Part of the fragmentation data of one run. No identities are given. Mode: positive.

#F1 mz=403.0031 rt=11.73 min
mzs = np.array([104.9938, 128.9518, 222.9045, 239.0005, 264.9584, 266.9153, 282.9653, 298.9191, 300.9515, 320.9428, 321.0033, 324.9132, 342.8668, 342.9455, 385.3568, 403.0049])
intensities = np.array([3, 5, 3, 100, 2, 5, 15, 11, 5, 12, 63, 3, 2, 59, 4, 56])

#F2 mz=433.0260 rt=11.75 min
mzs = np.array([62.9848, 64.9766, 104.9933, 116.9687, 128.9582, 178.9595, 186.9957, 195.0352, 196.0435, 217.0167, 221.0053, 237.0811, 238.0940, 238.7729, 239.0000, 239.0907, 260.9648, 263.0540, 268.9981, 282.9592, 303.0130, 314.9849, 328.9066, 345.0506, 346.9990, 351.0026, 372.9427, 372.9591, 433.0264])
intensities = np.array([1, 2, 14, 3, 2, 2, 33, 10, 3, 13, 3, 5, 1, 2, 100, 9, 2, 1, 46, 2, 8, 2, 2, 8, 6, 3, 3, 8, 72])

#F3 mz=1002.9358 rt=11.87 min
mzs = np.array([265.2567, 535.4775, 575.4898, 575.5068, 589.5261, 603.5298, 617.5657, 631.5667, 677.6388, 689.6273, 701.6326, 701.6536, 703.6563, 705.6737, 705.7088, 717.6619, 729.6643, 731.6799, 731.7032, 757.7101, 759.7277, 942.6057, 1002.9395])
intensities = np.array([1, 1, 1, 3, 2, 19, 1, 1, 1, 1, 2, 3, 35, 5, 1, 1, 1, 1, 2, 1, 1, 1, 100])

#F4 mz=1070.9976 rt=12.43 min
mzs = np.array([547.4656, 575.4990, 601.5164, 603.5296, 769.6988, 771.7199, 773.7311, 797.7310, 799.7485, 825.7652, 906.7419, 1053.9655, 1067.5707, 1070.9984])
intensities = np.array([2, 14, 1, 3, 1, 13, 10, 10, 10, 1, 1, 4, 1, 100])

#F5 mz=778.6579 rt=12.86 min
mzs = np.array([193.0166, 209.0121, 221.0474, 225.0072, 237.0448, 239.0603, 253.0366, 373.0978, 461.2926, 473.3288, 479.3010, 489.3182, 491.3384, 507.3263, 507.3450, 720.5506, 725.6021, 725.6200, 731.5762, 743.6195, 760.6305, 760.6473, 761.6276, 778.6562])
intensities = np.array([2, 4, 13, 1, 10, 3, 4, 1, 2, 16, 3, 3, 21, 2, 2, 1, 3, 1, 4, 100, 1, 2, 24, 91])

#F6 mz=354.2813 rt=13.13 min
mzs = np.array([59.0519, 59.0612, 87.0456, 103.0760, 104.9929, 107.0844, 107.9659, 123.1215, 128.9542, 163.1345, 175.1335, 180.9785, 186.9953, 189.9674, 195.0362, 232.9790, 233.9888, 252.0016, 268.9968, 271.9723, 291.2694, 293.9467, 294.0034, 295.1930, 295.9505, 296.2091, 312.9687, 312.9829, 319.2330, 319.2555, 319.2784, 320.3069, 336.1740, 337.1521, 337.2210, 354.2856])
intensities = np.array([9, 12, 6, 44, 17, 3, 8, 5, 6, 7, 27, 9, 21, 6, 7, 7, 14, 6, 26, 32, 6, 8, 16, 3, 2, 3, 4, 3, 2, 6, 2, 3, 3, 3, 20, 100])

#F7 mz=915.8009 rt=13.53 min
mzs = np.array([59.0627, 195.0356, 253.0905, 721.4662, 721.4995, 855.4426, 855.4838, 915.8085])
intensities = np.array([7, 3, 5, 2, 23, 3, 1, 100])

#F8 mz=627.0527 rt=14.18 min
mzs = np.array([128.9526, 217.0192, 238.0853, 238.9991, 380.9591, 393.0349, 433.0276, 462.9374, 544.9680, 566.8791, 567.0018, 609.0417, 627.0531])
intensities = np.array([2, 14, 1, 100, 4, 35, 58, 4, 8, 7, 2, 35, 16])

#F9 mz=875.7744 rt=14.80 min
mzs = np.array([575.4937, 575.5113, 576.5048, 577.5084, 577.5338, 578.5209, 601.5253, 602.5206, 603.5286, 604.5363, 689.6387, 690.6451, 812.5159, 875.7836])
intensities = np.array([1, 2, 14, 3, 1, 7, 4, 12, 1, 1, 12, 100, 1, 73])

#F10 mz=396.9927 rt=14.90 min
mzs = np.array([59.0622, 128.9531, 149.0222, 203.0712, 216.9524, 217.0168, 239.0030, 250.9460, 250.9606, 254.9746, 256.9636, 274.9745, 276.9463, 292.9963, 314.9857, 320.9443, 332.9916, 336.8529, 336.9190, 336.9810, 338.9617, 396.9907])
intensities = np.array([5, 82, 8, 7, 4, 13, 27, 15, 6, 25, 37, 4, 22, 31, 72, 12, 9, 9, 7, 81, 25, 100])

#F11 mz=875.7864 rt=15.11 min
mzs = np.array([575.5015, 576.5059, 577.5201, 578.5182, 601.5151, 602.5232, 604.5320, 604.5612, 689.6196, 689.6431, 690.6453, 815.4397, 815.5485, 875.7869])
intensities = np.array([5, 11, 4, 9, 4, 8, 3, 1, 2, 6, 100, 2, 2, 52])

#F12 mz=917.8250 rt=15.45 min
mzs = np.array([59.0632, 830.5378, 830.5657, 840.4848, 857.5398, 917.8185])
intensities = np.array([7, 1, 11, 13, 6, 100])

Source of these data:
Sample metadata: run type: pooled QC; method: positive ion mode
Dataset: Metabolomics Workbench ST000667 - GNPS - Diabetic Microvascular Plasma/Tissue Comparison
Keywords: Metabolomics Workbench, ST000667, MS analysis
MassIVE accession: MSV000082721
